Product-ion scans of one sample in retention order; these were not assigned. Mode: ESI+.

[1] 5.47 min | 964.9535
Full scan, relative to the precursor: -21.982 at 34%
Peak m/z	Rel. Int.
186.994	235
268.974	118
268.987	118
269.006	118
284.968	470
284.980	118
308.929	118
456.953	118
472.942	235
515.014	118
538.926	118
538.955	353
538.994	235
554.916	235
554.936	353
554.969	235
620.955	353
620.986	235
636.887	118
636.950	467
636.972	467
702.953	470
702.971	353
703.001	353
718.888	118
718.948	741
719.008	235
784.964	585
800.898	232
800.950	999
866.990	353
867.028	235
882.960	632
882.985	467
883.027	353
904.946	235

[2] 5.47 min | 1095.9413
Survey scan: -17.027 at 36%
Peak m/z	Rel. Int.
268.997	401
514.986	201
849.953	201
850.035	201
890.886	201
890.911	201
890.970	401
891.436	201
931.915	602
931.937	803
931.992	602
932.040	201
972.921	999
972.947	999
973.017	401
973.416	401
973.447	201
1010.797	201
1013.883	201
1013.923	798
1013.985	602
1014.039	201
1014.075	201
1054.886	602
1054.936	803
1054.991	602
1055.023	201
1055.443	201
1095.938	401

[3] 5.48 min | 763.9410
Peak m/z	Rel. Int.
104.987	333
120.964	666
128.943	333
186.984	333
187.001	999
202.966	333
268.990	666
269.017	333
271.015	666
284.956	333
284.973	333
292.939	666
292.956	666
350.992	333
374.941	333
374.979	666
375.962	666
432.986	666
433.007	666
434.005	333
434.986	333
435.992	666
436.162	333
456.965	333
457.963	666
457.990	333
515.008	333
518.007	333
518.154	333
538.962	666
539.954	666
539.983	666
600.029	333
621.967	999
644.231	333

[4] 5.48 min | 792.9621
Peak m/z	Rel. Int.
104.990	666
120.966	666
128.946	333
186.988	333
187.003	333
202.976	333
268.983	333
269.004	999
284.968	666
284.992	666
292.961	666
300.939	333
300.961	666
382.945	666
433.007	333
448.965	333
456.947	333
464.911	333
464.939	333
465.087	333
486.977	333
514.992	333
530.982	666
628.932	333
644.944	666

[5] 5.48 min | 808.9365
Peak m/z	Rel. Int.
104.988	43
128.956	86
186.995	86
268.980	86
268.994	215
269.010	172
292.953	86
316.913	129
316.928	129
316.946	43
398.873	43
398.903	86
398.929	294
398.962	43
480.930	426
562.929	989
562.983	127
603.939	86
644.926	999
685.893	43
685.930	86
685.956	86
726.935	241
726.984	128
808.935	43

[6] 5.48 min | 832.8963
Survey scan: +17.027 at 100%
Peak m/z	Rel. Int.
268.980	101
269.006	101
292.953	101
422.879	101
504.860	101
504.895	202
586.911	503
668.887	999
709.937	101
726.882	101
750.827	101
750.904	402
750.946	303
750.969	202
832.895	303

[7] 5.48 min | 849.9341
Peak m/z	Rel. Int.
104.987	200
128.951	599
186.992	400
268.994	999
292.949	400
292.980	400
440.027	200
604.005	200
644.916	200
685.934	400
726.924	599
726.954	400
750.919	200
767.900	200
767.950	599
808.935	200

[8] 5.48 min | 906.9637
Peak m/z	Rel. Int.
186.994	250
268.985	250
496.925	250
515.014	250
578.935	250
578.955	500
578.993	500
644.894	250
644.976	250
660.894	500
660.923	749
660.941	500
660.962	250
742.885	500
742.916	500
742.946	999
742.985	749
771.885	250
824.884	250
824.908	250
824.957	500
824.989	500

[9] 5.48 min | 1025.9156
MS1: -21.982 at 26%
Peak m/z	Rel. Int.
268.985	500
269.006	749
532.966	250
616.010	250
698.066	250
779.964	250
861.867	250
861.892	250
861.913	500
861.929	250
861.954	500
861.987	250
902.888	500
902.918	999
902.964	250
913.989	250
943.896	749
943.918	500
943.961	749
943.991	500
984.875	250
984.919	500
984.950	500
1025.923	250

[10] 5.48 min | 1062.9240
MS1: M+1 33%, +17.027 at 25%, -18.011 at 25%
Peak m/z	Rel. Int.
186.990	333
268.983	333
269.004	333
515.030	333
734.910	333
734.940	333
735.073	333
800.990	333
857.924	333
890.920	333
898.924	666
920.914	333
939.877	333
939.911	333
939.954	333
972.960	333
980.919	666
980.945	999
1002.883	333
1002.941	333
1003.048	333
1006.999	333
1021.926	666
1032.948	333

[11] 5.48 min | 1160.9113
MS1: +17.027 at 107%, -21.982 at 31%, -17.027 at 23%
Peak m/z	Rel. Int.
268.987	180
515.002	180
750.858	180
761.015	180
832.883	540
914.899	360
914.950	360
996.805	180
996.867	360
996.929	360
996.951	360
996.995	360
997.022	180
1018.958	180
1037.926	360
1078.097	180
1078.826	180
1078.881	999
1078.955	896
1119.863	180
1119.914	360
1160.928	716

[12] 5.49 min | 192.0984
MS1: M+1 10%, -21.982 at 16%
Peak m/z	Rel. Int.
192.102	999

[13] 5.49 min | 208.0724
Peak m/z	Rel. Int.
208.071	999

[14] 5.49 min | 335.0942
Peak m/z	Rel. Int.
104.992	400
119.997	200
128.944	200
203.062	200
205.976	200
205.998	400
245.088	200
317.088	400
335.098	999

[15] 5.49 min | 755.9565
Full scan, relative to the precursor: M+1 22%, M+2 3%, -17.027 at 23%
Peak m/z	Rel. Int.
104.989	752
128.959	301
186.987	999
269.008	881
292.943	150
292.967	752
345.970	150
374.957	150
449.995	150
508.982	150
509.990	150
510.031	150
644.911	150
673.936	150
726.911	301
726.956	150
750.887	301
750.926	150

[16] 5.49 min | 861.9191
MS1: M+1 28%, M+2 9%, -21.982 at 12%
Peak m/z	Rel. Int.
104.992	250
186.989	250
268.982	250
269.012	749
286.971	500
292.972	500
370.059	250
433.012	250
465.941	250
532.962	250
533.919	250
533.977	500
614.994	250
615.942	250
615.977	250
616.096	250
656.917	250
696.984	250
697.894	500
697.905	749
697.935	500
738.894	999
738.932	500
779.895	250
779.927	250
779.978	250
861.919	250

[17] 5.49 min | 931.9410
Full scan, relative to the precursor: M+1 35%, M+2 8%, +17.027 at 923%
Peak m/z	Rel. Int.
104.984	200
187.003	400
268.991	999
292.958	200
604.052	599
685.940	200
726.892	200
726.922	400
727.002	200
727.411	200
767.910	400
767.968	799
768.432	200
808.926	999
808.950	599
808.978	400
809.481	200
849.927	400
849.952	999
850.435	200
890.918	400
931.948	200

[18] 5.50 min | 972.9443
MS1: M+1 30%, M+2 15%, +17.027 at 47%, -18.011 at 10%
Peak m/z	Rel. Int.
186.997	79
268.998	159
269.017	40
292.953	40
480.901	40
480.926	119
562.882	40
562.922	119
562.955	40
644.882	118
644.932	291
685.929	40
726.953	615
727.021	40
767.898	79
767.941	79
808.946	999
809.038	79
809.489	40
830.875	40
849.878	40
849.923	119
849.952	198
850.005	79
850.402	40
860.872	40
890.964	647
891.056	79
891.430	79
912.981	40
931.896	40
931.965	40
972.936	198

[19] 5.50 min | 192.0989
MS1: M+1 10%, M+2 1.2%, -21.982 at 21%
Peak m/z	Rel. Int.
84.079	999
121.086	999

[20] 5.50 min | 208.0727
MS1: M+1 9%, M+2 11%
Peak m/z	Rel. Int.
208.067	999
208.079	999

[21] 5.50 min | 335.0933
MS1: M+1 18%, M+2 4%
Peak m/z	Rel. Int.
104.995	500
119.995	500
171.011	500
203.038	500
205.984	999
317.075	500
317.095	999

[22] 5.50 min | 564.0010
Peak m/z	Rel. Int.
128.952	364
153.987	243
186.987	121
187.001	121
234.915	121
235.989	999
268.987	243
269.012	121
284.956	121
316.900	121
316.923	364
317.924	364
317.944	364
317.997	624
398.914	121
399.916	121

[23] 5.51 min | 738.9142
Peak m/z	Rel. Int.
104.992	500
128.951	999
128.960	500
130.057	250
186.985	250
268.996	999
292.946	250
292.970	999
410.994	250
411.020	250
411.096	250
432.907	250
492.929	250
492.957	749
493.010	250
514.924	500
515.004	250
574.901	250
575.008	250
596.903	250
596.951	250
615.890	250
616.413	250
656.892	250

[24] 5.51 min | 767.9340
Peak m/z	Rel. Int.
104.989	400
104.995	200
128.955	400
186.997	599
268.998	999
292.953	599
292.972	400
438.912	200
440.070	200
520.914	200
562.918	200
603.876	200
603.938	400
685.888	200

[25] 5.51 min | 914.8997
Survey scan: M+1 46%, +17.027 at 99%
Peak m/z	Rel. Int.
186.982	92
269.005	185
269.017	92
505.052	92
586.869	92
586.931	92
587.067	185
668.849	185
668.889	634
668.929	277
668.947	92
709.868	92
709.895	92
729.330	92
750.914	999
751.029	92
751.261	92
761.452	92
791.859	185
791.906	277
791.930	92
791.942	92
830.267	92
832.852	275
832.893	775
832.946	275
832.970	92
873.950	92
885.340	92
885.382	185
885.440	185

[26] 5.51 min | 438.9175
Peak m/z	Rel. Int.
128.954	749
192.099	250
193.097	250
193.118	250
234.922	999
274.914	999
274.931	749
274.940	250
275.073	250
316.938	250
333.043	250
357.027	250
357.056	250

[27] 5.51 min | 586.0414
Peak m/z	Rel. Int.
128.952	62
146.932	62
176.023	482
176.049	62
176.061	125
176.070	125
186.984	62
258.025	125
258.047	125
268.998	125
324.034	62
339.985	125
340.049	999
340.073	394
408.931	62
422.072	62
484.687	62
514.882	62

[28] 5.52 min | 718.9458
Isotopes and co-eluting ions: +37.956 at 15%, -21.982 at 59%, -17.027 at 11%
Peak m/z	Rel. Int.
104.989	155
128.946	155
134.026	155
144.924	310
187.003	155
268.996	155
269.997	155
292.953	310
292.974	464
308.931	999
374.951	155
390.902	155
390.924	619
391.058	155
456.952	155
472.910	310
472.938	774
472.984	310
538.938	155
538.980	155
554.945	464
554.965	155
576.974	155
636.949	155

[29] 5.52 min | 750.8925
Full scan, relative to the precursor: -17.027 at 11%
Peak m/z	Rel. Int.
104.992	70
128.949	141
186.993	141
269.003	70
292.967	70
340.036	70
341.076	70
422.870	141
422.884	141
444.983	70
467.085	70
504.041	70
504.897	564
505.017	70
526.922	70
526.974	70
586.873	999
586.941	280
608.928	70
668.857	211
668.875	211
668.896	211
668.947	141

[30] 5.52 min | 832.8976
Peak m/z	Rel. Int.
128.955	132
268.989	264
464.935	132
504.878	264
505.105	132
586.845	264
586.876	999
586.896	657
586.917	744
587.046	132
668.853	528
668.893	525
668.933	396
668.991	132
750.864	264
750.887	528
750.933	264
750.964	132
773.023	132

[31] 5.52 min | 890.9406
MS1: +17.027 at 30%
Peak m/z	Rel. Int.
128.955	57
186.985	57
187.007	57
268.998	170
270.002	114
292.946	57
299.023	57
398.886	57
398.919	57
398.939	57
480.023	57
480.917	114
480.938	57
562.902	385
562.982	114
563.018	57
644.939	999
685.940	57
724.677	57
726.865	57
726.945	712
727.430	57
727.453	57
727.479	57
748.940	57
767.945	170
767.972	57
768.432	57
808.922	472

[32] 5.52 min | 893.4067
Peak m/z	Rel. Int.
134.018	402
268.996	402
269.005	402
270.000	201
298.001	201
433.009	201
480.907	201
562.942	201
644.914	201
646.954	201
668.860	201
668.915	402
707.276	201
707.328	201
707.355	201
726.941	201
728.947	201
750.898	603
750.925	201
770.443	201
770.856	201
863.339	201
863.364	603
863.413	999

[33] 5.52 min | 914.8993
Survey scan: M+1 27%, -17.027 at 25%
Peak m/z	Rel. Int.
268.989	158
269.014	158
292.960	158
476.020	158
573.062	158
586.019	158
586.876	315
586.910	315
587.019	158
587.043	315
587.077	158
668.882	789
690.947	158
709.947	158
734.965	158
750.852	315
750.891	999
750.933	785
772.832	158
791.883	315
791.918	158
795.033	158
832.865	785
832.909	856
832.974	158
854.949	158
855.006	158
862.897	158
873.891	158
885.361	158
885.373	315

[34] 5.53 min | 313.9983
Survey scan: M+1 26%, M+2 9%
Peak m/z	Rel. Int.
134.020	999
149.990	999

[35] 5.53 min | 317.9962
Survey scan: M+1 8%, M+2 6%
Peak m/z	Rel. Int.
153.990	999

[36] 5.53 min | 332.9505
Peak m/z	Rel. Int.
128.951	999
144.929	84

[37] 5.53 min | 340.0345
Peak m/z	Rel. Int.
142.945	88
176.029	999
176.064	87
176.072	88
257.988	44

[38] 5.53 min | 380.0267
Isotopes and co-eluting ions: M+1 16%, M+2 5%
Peak m/z	Rel. Int.
104.991	19
104.996	13
134.018	999
186.995	13
216.028	25

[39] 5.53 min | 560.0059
Peak m/z	Rel. Int.
128.952	161
134.018	322
149.990	786
202.968	161
216.014	242
231.989	242
232.004	81
284.975	81
285.022	81
285.041	161
298.016	322
298.035	443
313.990	999
314.027	81
321.983	81
327.074	81
351.007	81
366.922	81
396.065	81
504.894	81

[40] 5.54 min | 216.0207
Peak m/z	Rel. Int.
133.603	29
134.015	999

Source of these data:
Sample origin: Homo sapiens
MS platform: ABI Sciex 6600 TripleTOF
Strain: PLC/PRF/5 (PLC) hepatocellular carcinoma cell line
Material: Cultured cells
Genotype: circLARP2 knockout
Sample: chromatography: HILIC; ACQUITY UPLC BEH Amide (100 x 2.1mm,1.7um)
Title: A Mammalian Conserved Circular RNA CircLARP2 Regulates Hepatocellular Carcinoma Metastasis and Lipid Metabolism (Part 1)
